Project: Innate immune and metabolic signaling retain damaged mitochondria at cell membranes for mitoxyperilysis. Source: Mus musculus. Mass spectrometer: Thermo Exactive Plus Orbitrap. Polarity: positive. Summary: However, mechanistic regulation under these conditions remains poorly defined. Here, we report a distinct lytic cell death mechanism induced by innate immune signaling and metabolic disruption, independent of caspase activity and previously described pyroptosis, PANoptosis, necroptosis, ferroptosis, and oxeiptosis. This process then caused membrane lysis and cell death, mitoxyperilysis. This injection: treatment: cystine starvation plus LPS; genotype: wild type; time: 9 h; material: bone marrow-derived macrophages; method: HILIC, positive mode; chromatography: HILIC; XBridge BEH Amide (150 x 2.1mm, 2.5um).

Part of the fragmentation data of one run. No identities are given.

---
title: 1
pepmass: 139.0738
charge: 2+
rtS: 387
msms:
  98.0474: 100
  57.0212: 18
  139.0741: 17
  98.0712: 16
  122.0712: 15
  58.0290: 11
  81.0447: 10
  57.0450: 9
  97.0760: 8
  68.9972: 7

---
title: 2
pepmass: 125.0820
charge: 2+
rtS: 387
msms:
  125.0823: 100
  83.0603: 16
  84.0637: 7
  84.0555: 6
  83.0557: 3
  108.0554: 2
  83.0351: 2
  81.0447: 2

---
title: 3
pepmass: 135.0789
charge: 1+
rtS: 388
msms:
  94.0525: 100
  135.0791: 71
  93.0447: 61
  68.0370: 11

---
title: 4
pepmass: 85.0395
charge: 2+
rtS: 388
msms:
  85.0396: 100
  68.0495: 2
  58.0654: 1

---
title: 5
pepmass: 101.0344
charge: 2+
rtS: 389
msms:
  59.0606: 100
  60.0446: 7
  101.0346: 6

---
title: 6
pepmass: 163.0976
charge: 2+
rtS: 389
msms:
  163.0978: 100
  54.0342: 96
  81.0447: 84
  122.0712: 65
  57.0702: 23
  89.0596: 20
  136.0870: 14
  95.0603: 10
  123.0791: 9
  122.0474: 9

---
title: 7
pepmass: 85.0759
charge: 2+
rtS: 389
msms:
  85.0760: 100
  68.0496: 34
  58.0654: 14
  56.0497: 5
  67.0543: 5

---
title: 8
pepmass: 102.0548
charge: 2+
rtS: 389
msms:
  74.0236: 100
  74.0600: 45
  102.0549: 43
  84.0444: 28
  56.0498: 22
  60.0558: 22
  59.0606: 16
  60.0639: 13
  85.0284: 8
  60.0576: 4

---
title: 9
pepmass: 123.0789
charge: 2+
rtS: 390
msms:
  82.0525: 100
  80.0494: 8
  123.0790: 5

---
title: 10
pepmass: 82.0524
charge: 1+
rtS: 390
msms:
  82.0525: 100
  55.0375: 57
  54.0341: 13

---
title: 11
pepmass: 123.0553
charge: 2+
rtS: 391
msms:
  82.0525: 100
  123.0552: 74
  80.0494: 7

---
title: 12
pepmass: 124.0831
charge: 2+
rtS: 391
msms:
  124.0869: 100
  83.0603: 5
  83.0559: 2
  82.0525: 2
  83.0239: 1
  73.8653: 1

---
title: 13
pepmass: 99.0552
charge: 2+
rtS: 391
msms:
  99.0553: 100
  57.0450: 37
  58.0290: 31
  82.0651: 27
  82.0481: 23
  56.0498: 22
  72.0444: 20
  58.0654: 11
  71.0604: 5
  81.0699: 4

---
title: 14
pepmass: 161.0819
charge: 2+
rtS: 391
msms:
  161.0821: 100
  120.0556: 86
  93.0447: 49
  68.0495: 33
  121.0634: 31
  79.0290: 28
  134.0712: 20
  96.0443: 16
  119.0604: 13
  95.0603: 13

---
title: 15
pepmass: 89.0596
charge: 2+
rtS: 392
msms:
  89.0597: 100
  72.0444: 15
  71.0604: 4
  107.0351: 4
  72.8463: 4
  69.7400: 3
  100.1208: 3
  103.6432: 3
  83.6062: 3
  100.1810: 3

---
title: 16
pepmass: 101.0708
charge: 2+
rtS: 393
msms:
  59.0606: 100
  101.0709: 9
  60.0446: 7
  57.0701: 3

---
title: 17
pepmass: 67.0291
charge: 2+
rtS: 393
msms:
  67.0291: 100

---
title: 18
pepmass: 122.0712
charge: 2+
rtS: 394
msms:
  122.0712: 100
  81.0447: 18
  82.0525: 13
  95.0603: 9
  54.0341: 9
  81.0209: 2
  58.0290: 2
  68.0496: 1
  67.0291: 1
  105.0446: 1

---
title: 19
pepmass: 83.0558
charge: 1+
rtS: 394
msms:
  56.0498: 100
  55.0545: 7
  56.0134: 3

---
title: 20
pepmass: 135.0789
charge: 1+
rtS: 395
msms:
  94.0525: 100
  135.0790: 64
  93.0447: 59
  68.0369: 9

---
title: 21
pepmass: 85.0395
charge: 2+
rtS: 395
msms:
  85.0396: 100
  68.0495: 3
  58.0654: 1
  56.0498: 1
  57.0449: 1

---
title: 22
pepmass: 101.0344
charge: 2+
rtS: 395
msms:
  59.0606: 100
  60.0446: 7
  101.0345: 7

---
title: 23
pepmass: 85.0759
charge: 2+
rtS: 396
msms:
  85.0760: 100
  68.0495: 38
  58.0653: 11
  56.0497: 5
  57.0450: 5

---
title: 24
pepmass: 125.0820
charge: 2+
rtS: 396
msms:
  125.0822: 100
  83.0603: 13
  84.0555: 8
  84.0637: 6
  108.0557: 4
  83.0350: 2
  57.0449: 2
  98.0710: 2
  81.0445: 2
  83.0558: 2

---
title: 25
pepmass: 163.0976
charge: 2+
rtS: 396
msms:
  163.0978: 100
  54.0342: 40
  122.0712: 36
  81.0447: 35
  136.0869: 12
  123.0790: 8
  57.0702: 8
  89.0597: 7
  95.0603: 5
  82.0524: 5

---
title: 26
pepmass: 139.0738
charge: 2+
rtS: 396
msms:
  98.0474: 100
  122.0712: 34
  98.0712: 32
  57.0212: 21
  139.0741: 20
  81.0447: 17
  97.0760: 16
  57.0450: 14
  59.0606: 12
  56.0497: 12

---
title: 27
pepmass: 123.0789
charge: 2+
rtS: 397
msms:
  82.0525: 100
  80.0494: 7
  123.0790: 4

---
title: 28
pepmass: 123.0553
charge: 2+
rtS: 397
msms:
  82.0525: 100
  123.0552: 38
  80.0494: 4

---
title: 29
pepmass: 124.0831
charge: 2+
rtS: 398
msms:
  124.0869: 100
  83.0603: 5
  83.0559: 2
  82.0525: 2
  56.0497: 1
  107.0603: 1
  97.0760: 1
  81.0446: 1

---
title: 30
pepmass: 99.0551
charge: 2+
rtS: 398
msms:
  99.0552: 100
  58.0290: 34
  57.0450: 32
  82.0651: 30
  56.0498: 23
  82.0480: 19
  72.0444: 19
  58.0654: 10
  55.0375: 5
  54.0341: 4

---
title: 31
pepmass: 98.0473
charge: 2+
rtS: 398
msms:
  81.0447: 100
  57.0450: 34
  54.0341: 27
  98.0474: 17
  56.0372: 8
  57.0212: 5
  71.0604: 4

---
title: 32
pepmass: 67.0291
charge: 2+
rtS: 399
msms:
  67.0292: 100

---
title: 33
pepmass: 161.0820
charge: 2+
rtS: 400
msms:
  120.0555: 100
  161.0821: 99
  93.0447: 54
  68.0495: 40
  79.0290: 39
  121.0634: 30
  134.0712: 20
  96.0443: 17
  95.0603: 13
  119.0603: 12

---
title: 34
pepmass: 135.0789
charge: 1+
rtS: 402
msms:
  94.0525: 100
  135.0790: 67
  93.0447: 58
  68.0370: 9

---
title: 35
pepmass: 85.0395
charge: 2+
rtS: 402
msms:
  85.0396: 100
  68.0495: 3
  58.0654: 1

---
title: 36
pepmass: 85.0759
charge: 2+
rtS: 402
msms:
  85.0760: 100
  68.0496: 29
  58.0654: 9

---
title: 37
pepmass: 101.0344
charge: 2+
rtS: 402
msms:
  59.0606: 100
  60.0446: 7
  101.0345: 5

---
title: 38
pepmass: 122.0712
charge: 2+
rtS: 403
msms:
  122.0712: 100
  81.0447: 16
  82.0525: 13
  95.0603: 11
  54.0341: 7
  81.0209: 2
  58.0290: 2
  68.0495: 1
  67.0291: 1
  105.0447: 1

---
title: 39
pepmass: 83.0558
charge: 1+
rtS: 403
msms:
  56.0498: 100
  55.0545: 6

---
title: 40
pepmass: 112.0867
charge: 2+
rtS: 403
msms:
  112.0868: 100
  71.0366: 51
  70.0526: 51
  71.0604: 9
  70.0652: 8
  95.0603: 5
  85.0759: 5
  59.0606: 3
  55.0181: 2
  54.0341: 2

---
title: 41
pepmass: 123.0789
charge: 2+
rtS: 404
msms:
  82.0525: 100
  80.0494: 5
  123.0790: 3

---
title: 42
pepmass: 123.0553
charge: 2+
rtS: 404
msms:
  82.0525: 100
  123.0552: 36
  80.0494: 3

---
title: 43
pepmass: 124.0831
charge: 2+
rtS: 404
msms:
  124.0869: 100
  83.0603: 5
  83.0559: 2
  82.0524: 1
  81.0447: 1
  97.0759: 1
  83.0239: 1

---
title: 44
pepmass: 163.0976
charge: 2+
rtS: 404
msms:
  163.0977: 100
  54.0341: 57
  81.0447: 51
  122.0712: 45
  57.0701: 13
  136.0869: 12
  89.0596: 11
  123.0790: 9
  95.0603: 7
  82.0525: 6

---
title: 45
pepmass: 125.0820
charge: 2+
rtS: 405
msms:
  125.0822: 100
  83.0603: 13
  84.0637: 7
  84.0555: 6
  98.0711: 2
  83.0350: 2
  108.0554: 2
  81.0445: 1
  57.0450: 1
  97.0759: 1

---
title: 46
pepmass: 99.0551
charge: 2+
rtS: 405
msms:
  99.0552: 100
  57.0450: 33
  58.0290: 32
  82.0651: 26
  72.0444: 23
  56.0498: 23
  82.0480: 21
  58.0654: 11
  71.0604: 5
  55.0375: 5

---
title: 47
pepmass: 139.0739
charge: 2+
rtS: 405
msms:
  98.0474: 100
  98.0712: 21
  122.0712: 20
  57.0212: 17
  139.0740: 16
  81.0447: 11
  57.0450: 11
  59.0606: 10
  99.0426: 9
  58.0290: 9

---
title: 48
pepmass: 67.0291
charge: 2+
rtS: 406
msms:
  67.0291: 100

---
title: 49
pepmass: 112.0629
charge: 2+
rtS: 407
msms:
  71.0366: 100
  70.0526: 99
  112.0630: 30
  71.0603: 24
  70.0651: 18
  95.0603: 14
  85.0759: 11
  59.0606: 6
  68.0495: 6
  55.0181: 6

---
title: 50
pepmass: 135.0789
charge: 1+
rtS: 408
msms:
  94.0525: 100
  135.0790: 69
  93.0447: 60
  68.0369: 10

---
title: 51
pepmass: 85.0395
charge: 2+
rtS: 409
msms:
  85.0396: 100
  68.0496: 2
  58.0654: 1

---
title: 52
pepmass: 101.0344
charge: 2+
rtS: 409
msms:
  59.0606: 100
  60.0446: 7
  101.0345: 5

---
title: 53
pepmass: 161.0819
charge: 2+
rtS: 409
msms:
  161.0820: 100
  120.0555: 96
  93.0447: 54
  68.0495: 34
  79.0290: 33
  121.0633: 31
  134.0712: 19
  96.0443: 15
  95.0603: 13
  119.0603: 12

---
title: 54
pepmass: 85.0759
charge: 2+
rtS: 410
msms:
  85.0759: 100
  68.0495: 29
  58.0653: 10

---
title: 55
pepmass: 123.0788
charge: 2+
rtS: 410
msms:
  82.0525: 100
  123.0789: 4

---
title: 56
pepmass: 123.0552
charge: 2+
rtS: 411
msms:
  82.0525: 100
  123.0552: 59
  80.0494: 5

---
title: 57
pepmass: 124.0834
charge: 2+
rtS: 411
msms:
  124.0869: 100
  83.0603: 6
  83.0559: 2
  82.0525: 1
  97.0760: 1

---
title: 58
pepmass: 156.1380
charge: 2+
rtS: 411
msms:
  58.0654: 100
  156.1382: 26
  83.0490: 8

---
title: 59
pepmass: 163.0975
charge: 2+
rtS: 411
msms:
  163.0977: 100
  54.0341: 90
  81.0447: 85
  122.0712: 67
  57.0701: 19
  89.0596: 16
  136.0869: 15
  122.0474: 13
  110.0712: 9
  82.0525: 8

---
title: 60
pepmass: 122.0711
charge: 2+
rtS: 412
msms:
  122.0712: 100
  81.0447: 17
  82.0525: 13
  95.0603: 11
  54.0341: 7
  81.0209: 2
  58.0290: 2
  68.0495: 1
  105.0446: 1
  67.0291: 1

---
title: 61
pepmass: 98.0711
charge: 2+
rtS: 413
msms:
  98.0712: 100
  81.0447: 62
  57.0450: 22
  54.0341: 17
  56.0372: 4
  71.0604: 4
  57.0212: 4

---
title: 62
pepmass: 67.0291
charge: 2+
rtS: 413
msms:
  67.0291: 100

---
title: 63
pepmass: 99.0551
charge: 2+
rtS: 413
msms:
  99.0552: 100
  57.0450: 33
  58.0290: 31
  72.0444: 26
  82.0480: 21
  82.0651: 21
  56.0497: 20
  58.0654: 10
  58.0528: 6
  81.0699: 5

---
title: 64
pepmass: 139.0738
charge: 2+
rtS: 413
msms:
  98.0474: 100
  98.0712: 23
  122.0711: 23
  57.0212: 19
  139.0741: 18
  81.0447: 16
  59.0606: 13
  57.0450: 11
  97.0760: 9
  112.0505: 9

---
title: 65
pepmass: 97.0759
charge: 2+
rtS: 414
msms:
  97.0759: 100
  56.0497: 20
  70.0651: 6
  80.0494: 5
  82.0524: 3
  56.0371: 2
  56.0133: 2
  68.0495: 2
  57.0575: 1
  69.0447: 1

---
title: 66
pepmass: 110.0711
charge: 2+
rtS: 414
msms:
  110.0712: 100
  69.0447: 23
  83.0602: 5
  93.0446: 5
  68.0495: 4
  81.0446: 1
  56.0497: 1
  82.0524: 1

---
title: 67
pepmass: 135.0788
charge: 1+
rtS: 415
msms:
  94.0525: 100
  135.0790: 73
  93.0447: 61
  68.0369: 10

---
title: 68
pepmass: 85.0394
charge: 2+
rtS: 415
msms:
  85.0396: 100
  68.0495: 4
  58.0654: 1
  56.0497: 1

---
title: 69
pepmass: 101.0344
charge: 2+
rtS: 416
msms:
  59.0606: 100
  60.0446: 8
  101.0345: 7
  57.0701: 3

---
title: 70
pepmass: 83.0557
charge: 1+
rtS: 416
msms:
  56.0498: 100
  55.0545: 7

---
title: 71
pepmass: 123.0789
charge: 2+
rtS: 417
msms:
  82.0525: 100
  123.0790: 4

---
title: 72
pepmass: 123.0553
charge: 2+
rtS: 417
msms:
  82.0525: 100
  123.0552: 67
  80.0494: 7

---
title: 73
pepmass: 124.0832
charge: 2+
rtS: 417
msms:
  124.0869: 100
  83.0603: 6
  83.0560: 3
  82.0525: 1
  97.0759: 1
  81.0446: 1

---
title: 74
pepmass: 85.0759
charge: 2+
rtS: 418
msms:
  85.0760: 100
  68.0496: 38
  58.0654: 14
  56.0497: 5
  57.0450: 5

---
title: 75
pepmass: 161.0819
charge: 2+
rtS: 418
msms:
  161.0821: 100
  120.0556: 90
  93.0447: 53
  68.0495: 36
  79.0290: 31
  121.0634: 30
  134.0712: 18
  96.0443: 14
  95.0603: 12
  119.0603: 12

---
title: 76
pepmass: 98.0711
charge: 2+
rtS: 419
msms:
  98.0712: 100
  81.0447: 65
  57.0450: 24
  54.0341: 18
  56.0372: 5
  57.0212: 4
  71.0604: 4

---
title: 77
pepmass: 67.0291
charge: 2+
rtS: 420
msms:
  67.0292: 100

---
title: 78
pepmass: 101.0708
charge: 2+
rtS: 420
msms:
  59.0606: 100
  101.0709: 10
  60.0446: 8

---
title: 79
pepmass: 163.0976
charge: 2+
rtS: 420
msms:
  54.0341: 100
  81.0447: 84
  163.0977: 83
  122.0712: 65
  57.0701: 15
  89.0596: 15
  136.0868: 10
  82.0525: 9
  110.0712: 8
  123.0791: 8

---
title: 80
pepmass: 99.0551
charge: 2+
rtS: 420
msms:
  99.0552: 100
  57.0450: 33
  58.0290: 30
  82.0651: 25
  72.0444: 22
  82.0480: 21
  56.0498: 20
  58.0654: 8
  54.0341: 4
  55.0374: 4

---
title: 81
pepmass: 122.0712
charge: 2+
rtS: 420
msms:
  122.0712: 100
  81.0447: 17
  82.0525: 13
  95.0603: 10
  54.0341: 8
  81.0209: 4
  58.0290: 2
  67.0291: 2
  68.0495: 1
  105.0448: 1

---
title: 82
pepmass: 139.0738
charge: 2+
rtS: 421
msms:
  98.0474: 100
  122.0712: 34
  98.0712: 32
  57.0212: 21
  139.0741: 20
  81.0447: 16
  59.0606: 15
  57.0450: 14
  97.0760: 10
  58.0290: 10

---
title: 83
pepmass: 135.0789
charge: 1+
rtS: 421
msms:
  94.0525: 100
  135.0791: 73
  93.0447: 58
  68.0370: 10

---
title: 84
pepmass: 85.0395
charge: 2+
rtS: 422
msms:
  85.0396: 100
  68.0495: 2
  58.0653: 1

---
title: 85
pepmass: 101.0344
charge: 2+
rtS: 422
msms:
  59.0606: 100
  60.0446: 7
  101.0345: 5

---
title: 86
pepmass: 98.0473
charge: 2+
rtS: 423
msms:
  81.0447: 100
  57.0450: 35
  54.0341: 26
  98.0474: 12
  56.0372: 6
  71.0604: 5
  57.0212: 3

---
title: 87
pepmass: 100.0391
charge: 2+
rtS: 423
msms:
  72.0682: 100
  58.0528: 98
  83.0603: 66
  59.0606: 64
  57.0450: 44
  83.0239: 44
  58.0402: 38
  56.0497: 23
  58.0290: 19
  58.0654: 15

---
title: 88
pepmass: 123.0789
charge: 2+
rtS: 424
msms:
  82.0525: 100
  123.0788: 5
  80.0494: 5

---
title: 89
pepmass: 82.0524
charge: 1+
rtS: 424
msms:
  82.0525: 100
  55.0375: 54
  54.0341: 12
  67.0292: 10

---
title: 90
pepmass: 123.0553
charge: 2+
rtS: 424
msms:
  82.0525: 100
  123.0552: 39
  80.0494: 4

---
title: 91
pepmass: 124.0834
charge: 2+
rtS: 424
msms:
  124.0869: 100
  83.0603: 5
  83.0560: 2
  82.0525: 1
  97.0759: 1
  107.0602: 1
  81.0446: 1

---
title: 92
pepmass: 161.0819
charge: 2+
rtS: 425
msms:
  161.0821: 100
  120.0556: 88
  93.0447: 51
  68.0495: 36
  79.0290: 32
  121.0634: 31
  134.0712: 19
  96.0443: 14
  95.0603: 12
  119.0604: 12

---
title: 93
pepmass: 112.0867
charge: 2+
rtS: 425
msms:
  112.0868: 100
  71.0366: 21
  70.0526: 21
  71.0604: 9
  70.0651: 8
  95.0603: 5
  85.0759: 5
  59.0606: 3
  68.0495: 2
  54.0341: 2

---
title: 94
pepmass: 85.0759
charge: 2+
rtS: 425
msms:
  85.0760: 100
  68.0496: 37
  58.0654: 14
  57.0450: 8
  56.0497: 6

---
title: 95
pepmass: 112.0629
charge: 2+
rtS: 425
msms:
  70.0526: 100
  71.0365: 95
  112.0630: 30
  71.0603: 26
  70.0651: 22
  95.0603: 15
  85.0759: 14
  59.0606: 7
  54.0341: 5
  68.0495: 5

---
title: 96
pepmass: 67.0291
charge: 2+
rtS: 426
msms:
  67.0292: 100

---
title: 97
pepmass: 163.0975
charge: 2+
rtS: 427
msms:
  163.0977: 100
  54.0341: 61
  81.0447: 61
  122.0712: 49
  136.0869: 15
  57.0701: 13
  89.0596: 11
  123.0790: 11
  122.0474: 8
  95.0603: 6

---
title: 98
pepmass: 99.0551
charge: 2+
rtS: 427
msms:
  99.0552: 100
  57.0450: 32
  58.0290: 30
  72.0444: 23
  82.0480: 22
  56.0497: 18
  82.0651: 18
  58.0654: 9
  55.0375: 6
  71.0604: 5

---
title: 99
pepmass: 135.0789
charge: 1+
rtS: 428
msms:
  94.0525: 100
  135.0790: 68
  93.0447: 59
  68.0369: 9

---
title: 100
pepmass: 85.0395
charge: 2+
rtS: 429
msms:
  85.0395: 100
  68.0495: 3
  58.0653: 1
  56.0497: 1

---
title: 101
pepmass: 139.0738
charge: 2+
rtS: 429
msms:
  98.0473: 100
  98.0712: 23
  122.0711: 21
  57.0211: 20
  139.0739: 19
  81.0446: 15
  59.0606: 12
  58.0290: 11
  68.9971: 10
  57.0450: 9

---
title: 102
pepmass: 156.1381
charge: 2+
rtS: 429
msms:
  58.0653: 100
  156.1382: 27
  83.0490: 9

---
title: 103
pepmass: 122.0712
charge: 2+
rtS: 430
msms:
  122.0712: 100
  81.0447: 19
  82.0525: 13
  95.0603: 10
  54.0341: 9
  81.0209: 4
  58.0290: 2
  68.0496: 2
  67.0291: 1
  105.0447: 1

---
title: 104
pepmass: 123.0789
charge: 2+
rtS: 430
msms:
  82.0525: 100
  123.0789: 5
  80.0494: 3

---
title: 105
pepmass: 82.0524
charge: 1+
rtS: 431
msms:
  82.0525: 100
  55.0374: 58
  54.0342: 24
  67.0292: 10

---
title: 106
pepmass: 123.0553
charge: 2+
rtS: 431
msms:
  82.0525: 100
  123.0552: 33
  80.0494: 4

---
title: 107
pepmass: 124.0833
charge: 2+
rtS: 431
msms:
  124.0869: 100
  83.0603: 5
  83.0560: 3
  82.0525: 2
  97.0760: 1
  73.8645: 1
  83.0239: 1
  81.0447: 1

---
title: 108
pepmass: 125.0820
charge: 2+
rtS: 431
msms:
  125.0823: 100
  83.0603: 16
  84.0637: 8
  84.0555: 8
  83.0557: 3
  108.0554: 2
  81.0447: 2
  98.0711: 1

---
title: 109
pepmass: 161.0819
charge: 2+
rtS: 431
msms:
  161.0821: 100
  120.0555: 87
  93.0447: 51
  68.0495: 36
  79.0290: 33
  121.0634: 30
  134.0711: 17
  119.0603: 14
  96.0443: 14
  95.0603: 14

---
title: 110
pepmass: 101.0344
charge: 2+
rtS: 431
msms:
  59.0606: 100
  60.0446: 7
  101.0345: 4

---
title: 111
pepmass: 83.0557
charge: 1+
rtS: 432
msms:
  56.0497: 100
  55.0545: 9

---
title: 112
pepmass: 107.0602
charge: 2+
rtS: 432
msms:
  66.0339: 100
  107.0603: 21
  89.0596: 6
  80.0494: 3

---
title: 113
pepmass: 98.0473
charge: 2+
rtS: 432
msms:
  81.0447: 100
  57.0450: 36
  54.0341: 26
  98.0474: 19
  56.0372: 9
  57.0212: 5
  71.0604: 5

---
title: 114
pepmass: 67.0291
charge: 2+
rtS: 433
msms:
  67.0291: 100

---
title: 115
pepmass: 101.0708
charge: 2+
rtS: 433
msms:
  59.0606: 100
  101.0709: 9
  60.0446: 7

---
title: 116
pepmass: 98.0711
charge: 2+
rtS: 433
msms:
  98.0712: 100
  81.0447: 72
  57.0450: 25
  54.0341: 18
  56.0372: 6
  57.0212: 5
  71.0604: 4

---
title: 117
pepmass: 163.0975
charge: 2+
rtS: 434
msms:
  163.0977: 100
  54.0341: 81
  81.0446: 78
  122.0711: 56
  57.0701: 20
  89.0596: 15
  136.0868: 15
  82.0524: 9
  123.0789: 9
  122.0474: 9

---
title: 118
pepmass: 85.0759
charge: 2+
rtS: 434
msms:
  85.0759: 100
  68.0495: 34
  58.0653: 10
